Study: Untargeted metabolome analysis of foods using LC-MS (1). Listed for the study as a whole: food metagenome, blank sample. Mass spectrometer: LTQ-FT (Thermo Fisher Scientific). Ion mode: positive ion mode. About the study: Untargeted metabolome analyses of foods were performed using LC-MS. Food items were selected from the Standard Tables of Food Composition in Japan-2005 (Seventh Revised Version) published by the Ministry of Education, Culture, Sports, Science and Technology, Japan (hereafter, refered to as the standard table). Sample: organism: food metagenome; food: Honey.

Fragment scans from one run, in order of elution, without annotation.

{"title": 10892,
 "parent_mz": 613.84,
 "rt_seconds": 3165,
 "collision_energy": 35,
 "mz": [274.013, 360.421, 395.295, 410.995, 423.991, 431.030, 452.665, 464.850, 484.472, 495.717, 505.883, 524.307, 552.499, 553.332, 555.618, 568.913, 583.252, 596.252],
 "intensity": [34, 18, 36, 12, 43, 18, 20, 26, 13, 60, 17, 21, 100, 18, 42, 22, 12, 36]}

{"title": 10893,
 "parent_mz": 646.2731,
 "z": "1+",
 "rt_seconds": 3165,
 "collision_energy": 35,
 "mz": [238.987, 452.347, 453.355, 466.395, 467.287, 470.475, 471.927, 484.419, 485.313, 519.306, 610.544, 616.711],
 "intensity": [10, 22, 85, 20, 20, 81, 15, 97, 100, 9, 11, 13]}

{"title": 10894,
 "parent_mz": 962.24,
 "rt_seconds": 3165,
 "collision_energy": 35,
 "mz": [422.304, 551.156, 580.093, 604.481, 684.664, 782.529, 805.414, 841.104, 874.267, 878.960, 883.139, 900.213, 943.346, 946.798],
 "intensity": [19, 14, 40, 32, 13, 17, 23, 23, 34, 100, 61, 49, 15, 96]}

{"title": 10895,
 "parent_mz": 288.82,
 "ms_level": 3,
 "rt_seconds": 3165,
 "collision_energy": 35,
 "mz": [110.468, 126.992, 144.865, 162.966, 223.204, 229.294, 241.308, 251.608, 253.039, 259.408, 261.170, 271.336],
 "intensity": [34, 75, 30, 17, 75, 31, 58, 44, 100, 34, 72, 74]}

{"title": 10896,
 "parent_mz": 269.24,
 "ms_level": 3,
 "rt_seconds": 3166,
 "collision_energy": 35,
 "mz": [212.084, 213.064, 253.261],
 "intensity": [35, 100, 10]}

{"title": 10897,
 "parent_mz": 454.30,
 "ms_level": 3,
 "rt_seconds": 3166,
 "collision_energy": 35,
 "mz": [146.873, 162.917, 204.194, 205.140, 209.252, 220.197, 221.045, 234.189, 275.332, 292.294, 293.402, 308.248, 309.281, 436.210, 437.350, 438.482],
 "intensity": [2, 11, 100, 12, 3, 38, 9, 12, 20, 73, 10, 27, 6, 52, 49, 3]}

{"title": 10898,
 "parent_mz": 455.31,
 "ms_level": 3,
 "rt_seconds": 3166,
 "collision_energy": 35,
 "mz": [134.962, 146.911, 148.086, 204.077, 205.273, 219.355, 220.100, 221.293, 222.165, 276.087, 291.019, 292.191, 293.334, 309.299, 436.431, 437.510, 438.151],
 "intensity": [4, 26, 9, 100, 57, 10, 18, 16, 4, 29, 4, 43, 75, 64, 9, 25, 6]}

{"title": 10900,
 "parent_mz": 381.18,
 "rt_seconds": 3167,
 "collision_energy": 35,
 "mz": [174.184, 211.866, 218.062, 235.190, 261.166, 279.148, 335.262, 363.340],
 "intensity": [3, 5, 5, 100, 38, 3, 2, 4]}

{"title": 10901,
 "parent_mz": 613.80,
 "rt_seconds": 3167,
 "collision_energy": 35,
 "mz": [204.261, 349.389, 387.302, 389.349, 417.383, 434.412, 450.680, 452.490, 468.019, 484.376, 500.768, 536.702, 554.814, 577.372, 578.533, 595.215, 596.467, 600.784],
 "intensity": [29, 27, 38, 47, 99, 27, 26, 22, 51, 31, 23, 23, 82, 25, 71, 100, 94, 44]}

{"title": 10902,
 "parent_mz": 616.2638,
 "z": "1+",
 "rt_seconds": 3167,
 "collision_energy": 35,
 "mz": [234.134, 436.289, 437.431, 452.355, 454.331, 455.314, 461.316, 462.193, 470.273, 471.514, 599.529],
 "intensity": [2, 31, 6, 2, 100, 44, 3, 2, 3, 3, 5]}

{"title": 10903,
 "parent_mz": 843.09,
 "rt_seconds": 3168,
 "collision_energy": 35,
 "mz": [483.634, 681.459, 798.345, 825.390],
 "intensity": [100, 25, 85, 67]}

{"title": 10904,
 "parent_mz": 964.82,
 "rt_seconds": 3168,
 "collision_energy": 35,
 "mz": [368.406, 522.510, 543.410, 548.601, 697.282, 725.231, 782.599, 904.373, 920.297, 934.544],
 "intensity": [64, 16, 38, 38, 57, 76, 38, 100, 16, 32]}

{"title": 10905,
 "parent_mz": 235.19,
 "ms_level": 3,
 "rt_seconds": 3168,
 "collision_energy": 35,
 "mz": [88.886, 113.871, 147.075, 175.959, 218.086],
 "intensity": [3, 2, 5, 6, 100]}

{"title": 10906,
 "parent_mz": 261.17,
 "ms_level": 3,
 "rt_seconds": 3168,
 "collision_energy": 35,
 "mz": [146.938, 222.287],
 "intensity": [100, 14]}

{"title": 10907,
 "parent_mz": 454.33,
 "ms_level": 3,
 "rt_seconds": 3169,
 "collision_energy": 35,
 "mz": [146.984, 163.023, 172.208, 204.077, 205.013, 220.171, 221.172, 234.039, 274.307, 275.317, 291.668, 292.328, 293.392, 308.132, 309.167, 436.290, 437.377, 438.211],
 "intensity": [9, 18, 9, 100, 32, 70, 19, 9, 10, 26, 22, 38, 25, 55, 27, 15, 84, 28]}

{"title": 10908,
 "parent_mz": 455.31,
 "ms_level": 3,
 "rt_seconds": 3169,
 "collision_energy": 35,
 "mz": [147.036, 204.072, 205.115, 220.111, 221.065, 234.101, 274.092, 274.991, 278.095, 291.036, 291.999, 293.280, 308.181, 309.449, 437.226, 438.039],
 "intensity": [8, 50, 48, 23, 37, 3, 6, 11, 29, 16, 9, 100, 27, 44, 19, 78]}

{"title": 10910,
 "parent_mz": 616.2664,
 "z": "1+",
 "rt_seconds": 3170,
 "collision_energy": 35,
 "mz": [436.402, 452.405, 454.289],
 "intensity": [20, 3, 100]}

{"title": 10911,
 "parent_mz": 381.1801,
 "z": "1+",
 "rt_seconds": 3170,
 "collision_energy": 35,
 "mz": [147.147, 217.027, 218.181, 235.167, 261.203, 363.238, 364.233],
 "intensity": [2, 7, 6, 100, 27, 9, 3]}

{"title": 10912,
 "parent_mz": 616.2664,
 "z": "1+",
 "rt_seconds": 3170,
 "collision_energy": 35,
 "mz": [436.391, 437.412, 452.318, 454.299, 455.357, 522.273, 581.221],
 "intensity": [16, 6, 5, 100, 49, 2, 2]}

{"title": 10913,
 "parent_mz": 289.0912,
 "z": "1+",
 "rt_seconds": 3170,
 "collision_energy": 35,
 "mz": [126.845, 152.938, 162.903, 175.139, 184.973, 199.205, 205.248, 210.982, 219.154, 223.004, 225.067, 240.975, 243.291, 253.226, 271.123, 271.956],
 "intensity": [31, 6, 8, 3, 4, 7, 3, 7, 3, 11, 3, 3, 7, 20, 100, 9]}

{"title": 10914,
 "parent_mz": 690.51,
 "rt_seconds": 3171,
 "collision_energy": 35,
 "mz": [395.479, 475.150, 507.975, 512.141, 513.650, 528.504, 571.396, 575.254, 591.740, 602.538, 610.356, 618.429, 630.628, 632.620, 636.717, 655.364, 672.389, 681.407],
 "intensity": [36, 49, 28, 60, 25, 61, 29, 66, 26, 24, 26, 23, 49, 43, 94, 20, 49, 100]}

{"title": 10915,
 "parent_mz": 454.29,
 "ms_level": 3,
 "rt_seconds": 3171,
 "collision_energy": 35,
 "mz": [146.860, 162.938, 172.002, 204.219, 218.210, 220.078, 221.177, 234.189, 235.440, 237.096, 274.164, 275.215, 292.185, 301.048, 308.175, 318.488, 436.145, 437.220],
 "intensity": [7, 13, 3, 66, 3, 53, 7, 4, 3, 7, 8, 23, 100, 4, 12, 3, 28, 60]}

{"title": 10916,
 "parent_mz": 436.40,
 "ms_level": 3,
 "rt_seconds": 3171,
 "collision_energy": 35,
 "mz": [203.898, 217.196, 219.111, 220.193, 233.448, 274.391, 275.432, 290.339, 291.340],
 "intensity": [10, 100, 28, 28, 90, 24, 15, 30, 75]}

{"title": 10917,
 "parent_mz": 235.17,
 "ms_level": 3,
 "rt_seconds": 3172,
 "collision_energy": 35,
 "mz": [88.854, 114.027, 115.029, 147.102, 176.108, 218.091],
 "intensity": [4, 3, 4, 6, 4, 100]}

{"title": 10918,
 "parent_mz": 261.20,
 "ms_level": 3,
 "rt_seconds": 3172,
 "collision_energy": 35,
 "mz": [146.937, 175.219],
 "intensity": [100, 3]}

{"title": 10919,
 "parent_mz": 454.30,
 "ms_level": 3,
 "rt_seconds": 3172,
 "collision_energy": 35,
 "mz": [146.856, 163.030, 204.073, 205.069, 218.117, 220.071, 221.196, 234.348, 275.335, 291.293, 292.357, 293.325, 308.282, 309.303, 394.144, 436.347, 437.406, 438.501],
 "intensity": [19, 8, 100, 7, 10, 46, 14, 17, 13, 8, 79, 11, 55, 14, 4, 32, 43, 6]}

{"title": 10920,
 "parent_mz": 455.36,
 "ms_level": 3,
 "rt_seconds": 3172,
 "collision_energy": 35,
 "mz": [148.107, 162.998, 203.172, 204.330, 205.149, 218.242, 220.373, 221.072, 275.374, 276.063, 290.525, 292.250, 293.223, 307.945, 309.481, 356.401, 437.278, 438.356],
 "intensity": [9, 14, 12, 35, 35, 10, 63, 48, 13, 8, 8, 47, 100, 26, 5, 13, 15, 37]}

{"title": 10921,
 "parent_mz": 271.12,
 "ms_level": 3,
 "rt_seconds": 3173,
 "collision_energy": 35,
 "mz": [125.087, 126.979, 145.127, 183.204, 197.165, 210.898, 227.140, 240.851, 243.110, 253.258],
 "intensity": [16, 16, 11, 31, 8, 20, 11, 4, 92, 100]}

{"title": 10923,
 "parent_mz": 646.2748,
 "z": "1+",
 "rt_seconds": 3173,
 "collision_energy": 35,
 "mz": [452.312, 466.436, 470.272, 484.305],
 "intensity": [86, 14, 35, 100]}

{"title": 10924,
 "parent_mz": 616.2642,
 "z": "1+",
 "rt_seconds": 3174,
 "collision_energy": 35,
 "mz": [436.374, 452.453, 454.312],
 "intensity": [17, 4, 100]}

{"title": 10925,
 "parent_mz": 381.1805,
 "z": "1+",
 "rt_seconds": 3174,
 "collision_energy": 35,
 "mz": [146.982, 217.245, 218.184, 235.175, 261.134, 335.321, 363.137],
 "intensity": [4, 8, 5, 100, 18, 2, 6]}

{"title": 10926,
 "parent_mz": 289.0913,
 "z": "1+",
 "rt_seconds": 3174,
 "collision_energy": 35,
 "mz": [114.896, 127.087, 145.049, 146.981, 153.001, 179.179, 197.094, 210.927, 219.027, 223.137, 225.035, 228.885, 240.130, 240.813, 243.134, 253.080, 254.009, 271.027],
 "intensity": [9, 71, 14, 6, 19, 7, 5, 18, 9, 13, 6, 5, 5, 5, 19, 49, 8, 100]}

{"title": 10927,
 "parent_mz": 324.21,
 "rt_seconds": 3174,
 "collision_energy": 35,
 "mz": [268.243, 306.188],
 "intensity": [100, 3]}

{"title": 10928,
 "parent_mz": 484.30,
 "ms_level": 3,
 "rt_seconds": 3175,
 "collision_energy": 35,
 "mz": [163.081, 218.207, 219.136, 220.158, 234.043, 248.133, 251.082, 270.265, 277.182, 290.259, 291.132, 304.572, 305.296, 308.217, 322.331, 424.353, 466.345, 467.362],
 "intensity": [29, 5, 5, 61, 82, 13, 3, 7, 3, 10, 10, 5, 13, 33, 100, 5, 15, 42]}

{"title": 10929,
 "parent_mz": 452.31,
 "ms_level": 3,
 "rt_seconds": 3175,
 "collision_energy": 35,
 "mz": [163.051, 219.258, 220.055, 233.129, 233.939, 291.137],
 "intensity": [13, 73, 100, 78, 24, 96]}

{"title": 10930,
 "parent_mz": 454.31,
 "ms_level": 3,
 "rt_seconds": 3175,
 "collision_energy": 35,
 "mz": [147.025, 155.125, 162.920, 184.727, 204.112, 218.264, 220.025, 234.117, 235.394, 237.179, 275.203, 290.061, 292.118, 308.248, 366.114, 436.296, 437.333],
 "intensity": [18, 4, 3, 2, 100, 5, 71, 14, 3, 4, 20, 4, 93, 62, 6, 22, 39]}

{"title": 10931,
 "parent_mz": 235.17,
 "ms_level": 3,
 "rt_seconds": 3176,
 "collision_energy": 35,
 "mz": [88.883, 114.049, 147.027, 176.128, 218.107],
 "intensity": [2, 5, 4, 6, 100]}

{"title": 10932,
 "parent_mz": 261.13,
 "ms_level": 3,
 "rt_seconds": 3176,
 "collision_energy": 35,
 "mz": [147.031],
 "intensity": [100]}

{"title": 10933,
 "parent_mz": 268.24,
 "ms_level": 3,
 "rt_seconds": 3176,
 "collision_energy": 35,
 "mz": [212.037, 252.113],
 "intensity": [100, 8]}

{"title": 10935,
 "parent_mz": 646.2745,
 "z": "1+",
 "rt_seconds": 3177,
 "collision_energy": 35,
 "mz": [452.311, 466.421, 470.361, 484.341, 628.344],
 "intensity": [86, 14, 33, 100, 3]}

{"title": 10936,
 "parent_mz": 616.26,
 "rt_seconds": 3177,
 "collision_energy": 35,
 "mz": [436.312, 452.333, 454.348, 597.869, 606.945],
 "intensity": [15, 3, 100, 5, 3]}

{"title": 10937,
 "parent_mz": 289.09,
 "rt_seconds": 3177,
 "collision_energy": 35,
 "mz": [109.147, 126.947, 144.872, 153.116, 163.102, 194.904, 199.031, 200.037, 208.090, 210.978, 223.022, 233.253, 235.239, 243.018, 253.088, 271.001, 271.983, 279.950],
 "intensity": [7, 52, 9, 16, 13, 6, 11, 4, 5, 9, 9, 5, 16, 18, 38, 100, 9, 6]}

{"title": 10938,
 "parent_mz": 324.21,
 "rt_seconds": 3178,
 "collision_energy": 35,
 "mz": [234.047, 268.220],
 "intensity": [3, 100]}

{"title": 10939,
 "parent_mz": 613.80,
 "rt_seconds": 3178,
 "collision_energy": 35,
 "mz": [191.113, 274.854, 379.961, 433.083, 434.461, 450.429, 451.396, 452.266, 468.391, 476.164, 479.271, 523.253, 584.569, 586.071, 590.062, 595.347, 596.271, 604.401],
 "intensity": [15, 15, 15, 16, 46, 32, 37, 17, 81, 14, 16, 24, 15, 15, 19, 100, 56, 36]}

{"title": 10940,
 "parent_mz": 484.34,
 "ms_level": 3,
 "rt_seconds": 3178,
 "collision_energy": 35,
 "mz": [220.049, 234.163, 290.166, 291.261, 305.145, 308.254, 322.399, 333.384, 442.573, 466.519, 467.359],
 "intensity": [74, 63, 50, 13, 40, 34, 100, 12, 14, 42, 59]}

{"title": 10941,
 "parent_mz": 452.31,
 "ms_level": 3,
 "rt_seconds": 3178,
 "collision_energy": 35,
 "mz": [146.832, 163.043, 219.109, 220.008, 233.207, 233.829, 290.180, 291.307, 340.356],
 "intensity": [8, 16, 100, 38, 69, 42, 50, 68, 8]}

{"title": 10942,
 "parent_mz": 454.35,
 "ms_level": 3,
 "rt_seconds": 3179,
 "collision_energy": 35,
 "mz": [155.079, 162.887, 172.051, 204.194, 220.185, 236.955, 275.174, 292.290, 308.292, 318.358, 383.506, 436.330, 437.371],
 "intensity": [12, 6, 8, 63, 28, 4, 14, 100, 15, 15, 5, 9, 30]}

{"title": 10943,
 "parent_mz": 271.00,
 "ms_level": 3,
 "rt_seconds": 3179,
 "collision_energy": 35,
 "mz": [98.992, 109.057, 112.841, 126.953, 152.919, 164.994, 188.976, 200.355, 210.904, 225.184, 243.041, 253.059],
 "intensity": [22, 11, 3, 19, 55, 13, 21, 8, 13, 28, 100, 81]}

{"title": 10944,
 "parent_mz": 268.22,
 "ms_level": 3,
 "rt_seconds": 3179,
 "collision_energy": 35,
 "mz": [212.111, 252.168],
 "intensity": [100, 12]}

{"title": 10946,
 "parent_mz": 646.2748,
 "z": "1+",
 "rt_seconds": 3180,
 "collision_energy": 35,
 "mz": [291.175, 452.426, 466.312, 470.312, 484.362],
 "intensity": [3, 99, 16, 37, 100]}

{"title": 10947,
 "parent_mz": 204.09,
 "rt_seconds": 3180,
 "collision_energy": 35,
 "mz": [95.920, 96.983, 113.965, 126.017, 137.922, 143.929, 149.926, 155.977, 167.984, 186.059],
 "intensity": [14, 2, 60, 24, 27, 13, 8, 20, 100, 29]}

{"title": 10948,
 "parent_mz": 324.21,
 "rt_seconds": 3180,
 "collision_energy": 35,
 "mz": [212.129, 268.147, 306.126],
 "intensity": [4, 100, 4]}

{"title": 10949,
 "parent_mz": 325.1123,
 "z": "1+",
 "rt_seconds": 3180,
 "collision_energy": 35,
 "mz": [163.071, 163.983, 215.044, 224.128, 229.039, 232.978, 236.126, 248.121, 253.962, 268.200, 269.212, 270.214, 271.889, 280.142, 285.045, 289.814, 308.217, 317.190],
 "intensity": [5, 2, 7, 3, 2, 3, 6, 4, 3, 20, 100, 14, 14, 8, 9, 52, 33, 4]}

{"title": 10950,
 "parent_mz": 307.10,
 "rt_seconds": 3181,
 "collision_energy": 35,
 "mz": [117.064, 139.085, 145.005, 179.102, 199.173, 203.245, 211.063, 223.284, 243.290, 249.203, 252.931, 262.151, 264.950, 266.089, 270.964, 279.106, 288.950, 298.244],
 "intensity": [5, 5, 77, 6, 6, 7, 9, 9, 5, 6, 8, 5, 10, 6, 13, 15, 100, 6]}

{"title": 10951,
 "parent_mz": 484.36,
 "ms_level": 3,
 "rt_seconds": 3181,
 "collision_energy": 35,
 "mz": [162.851, 176.905, 220.029, 234.094, 248.031, 252.289, 290.147, 304.265, 305.222, 308.191, 322.359, 442.671, 466.427, 467.334],
 "intensity": [6, 38, 49, 27, 16, 6, 7, 4, 7, 38, 100, 7, 19, 52]}

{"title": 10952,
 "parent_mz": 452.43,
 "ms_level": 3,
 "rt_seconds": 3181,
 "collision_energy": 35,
 "mz": [162.927, 190.932, 191.746, 219.079, 220.068, 233.106, 233.726, 290.308, 291.294],
 "intensity": [19, 5, 11, 18, 100, 94, 32, 5, 30]}

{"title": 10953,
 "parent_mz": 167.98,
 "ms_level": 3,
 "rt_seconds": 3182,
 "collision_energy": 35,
 "mz": [97.908, 99.056, 109.960, 122.127, 124.014, 125.925, 126.947, 138.088, 140.212, 150.023],
 "intensity": [3, 2, 100, 4, 5, 90, 15, 42, 5, 89]}

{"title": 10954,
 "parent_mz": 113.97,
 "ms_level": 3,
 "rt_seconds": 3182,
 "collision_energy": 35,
 "mz": [95.903],
 "intensity": [100]}

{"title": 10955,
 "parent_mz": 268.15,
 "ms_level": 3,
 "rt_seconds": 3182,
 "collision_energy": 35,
 "mz": [184.045, 212.129, 252.051],
 "intensity": [5, 100, 5]}

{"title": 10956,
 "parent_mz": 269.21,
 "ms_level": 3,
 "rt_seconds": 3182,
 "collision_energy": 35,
 "mz": [185.006, 212.032, 213.235, 214.289, 253.297],
 "intensity": [3, 31, 100, 13, 6]}

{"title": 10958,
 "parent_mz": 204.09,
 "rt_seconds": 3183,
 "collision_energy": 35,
 "mz": [95.966, 96.948, 113.911, 125.958, 137.921, 144.049, 145.063, 149.929, 156.057, 167.928, 186.071],
 "intensity": [25, 3, 69, 27, 30, 14, 3, 8, 21, 100, 31]}

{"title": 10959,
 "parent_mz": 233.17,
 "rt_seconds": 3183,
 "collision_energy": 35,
 "mz": [134.914, 162.862, 205.152, 215.050, 224.279],
 "intensity": [2, 2, 3, 100, 3]}

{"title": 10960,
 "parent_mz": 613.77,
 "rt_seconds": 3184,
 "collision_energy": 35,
 "mz": [232.249, 299.113, 362.906, 364.297, 372.025, 381.241, 382.399, 433.308, 437.914, 468.278, 515.268, 541.458, 553.665, 559.576, 577.201, 584.219, 595.368, 596.498],
 "intensity": [34, 13, 35, 24, 17, 22, 43, 8, 48, 51, 29, 19, 28, 25, 17, 17, 100, 100]}

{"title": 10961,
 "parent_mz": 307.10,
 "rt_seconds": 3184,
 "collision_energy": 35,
 "mz": [127.071, 145.013, 172.941, 180.813, 211.017, 215.144, 223.029, 229.113, 230.140, 234.871, 240.753, 253.118, 261.203, 269.853, 271.269, 279.823, 289.064, 297.928],
 "intensity": [8, 58, 10, 3, 4, 8, 9, 5, 3, 9, 5, 11, 18, 4, 31, 5, 100, 22]}

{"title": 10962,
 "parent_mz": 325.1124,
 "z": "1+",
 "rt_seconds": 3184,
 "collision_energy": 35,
 "mz": [124.978, 176.912, 199.937, 233.254, 236.030, 251.187, 254.049, 259.138, 261.237, 268.288, 269.210, 270.253, 272.102, 285.004, 289.313, 290.028, 308.003, 309.286],
 "intensity": [11, 9, 8, 42, 48, 12, 18, 17, 34, 34, 100, 32, 31, 30, 30, 80, 51, 11]}

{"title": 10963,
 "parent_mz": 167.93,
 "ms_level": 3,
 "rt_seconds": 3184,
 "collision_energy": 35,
 "mz": [109.921, 121.916, 124.020, 126.014, 126.815, 137.919, 149.997],
 "intensity": [82, 17, 5, 94, 19, 24, 100]}

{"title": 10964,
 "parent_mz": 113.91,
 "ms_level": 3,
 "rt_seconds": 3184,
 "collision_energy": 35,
 "mz": [96.015],
 "intensity": [100]}

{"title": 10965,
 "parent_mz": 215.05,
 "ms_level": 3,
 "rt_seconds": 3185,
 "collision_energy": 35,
 "mz": [128.149, 154.996, 173.018, 178.686, 197.099],
 "intensity": [12, 88, 11, 12, 100]}

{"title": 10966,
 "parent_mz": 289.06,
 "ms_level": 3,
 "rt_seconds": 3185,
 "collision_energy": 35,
 "mz": [98.845, 120.968, 133.152, 211.044, 261.039, 270.977],
 "intensity": [11, 27, 3, 8, 10, 100]}

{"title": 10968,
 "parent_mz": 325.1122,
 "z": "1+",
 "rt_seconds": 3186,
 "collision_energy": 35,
 "mz": [145.024, 162.969, 194.012, 198.957, 213.173, 216.973, 222.922, 229.264, 240.933, 247.265, 253.111, 258.975, 268.284, 269.211, 271.074, 288.877, 307.123, 308.171],
 "intensity": [3, 10, 3, 2, 3, 6, 3, 2, 3, 5, 9, 6, 46, 49, 20, 100, 27, 3]}

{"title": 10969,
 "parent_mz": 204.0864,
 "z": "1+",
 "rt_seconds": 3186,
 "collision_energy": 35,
 "mz": [95.956, 97.050, 113.881, 125.901, 127.028, 137.973, 144.039, 144.991, 149.987, 156.020, 162.011, 167.941, 186.027],
 "intensity": [17, 2, 77, 24, 4, 35, 20, 3, 11, 20, 3, 100, 39]}

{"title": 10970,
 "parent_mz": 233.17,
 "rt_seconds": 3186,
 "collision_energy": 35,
 "mz": [163.087, 179.039, 197.025, 215.033],
 "intensity": [3, 2, 9, 100]}

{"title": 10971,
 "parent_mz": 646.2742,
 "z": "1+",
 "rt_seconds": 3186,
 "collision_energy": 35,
 "mz": [354.416, 411.149, 452.450, 453.386, 466.544, 467.759, 470.395, 471.238, 484.385, 485.360, 557.900, 602.432, 616.819, 619.845],
 "intensity": [3, 3, 48, 69, 4, 6, 6, 4, 23, 100, 14, 5, 3, 6]}

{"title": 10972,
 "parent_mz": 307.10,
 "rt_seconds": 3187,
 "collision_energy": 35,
 "mz": [127.148, 129.143, 144.991, 158.964, 167.207, 201.109, 210.987, 218.279, 222.880, 224.960, 226.045, 247.177, 262.152, 263.016, 271.168, 289.231, 298.322, 299.008],
 "intensity": [8, 6, 21, 5, 5, 6, 6, 14, 7, 6, 8, 6, 6, 5, 17, 100, 12, 4]}
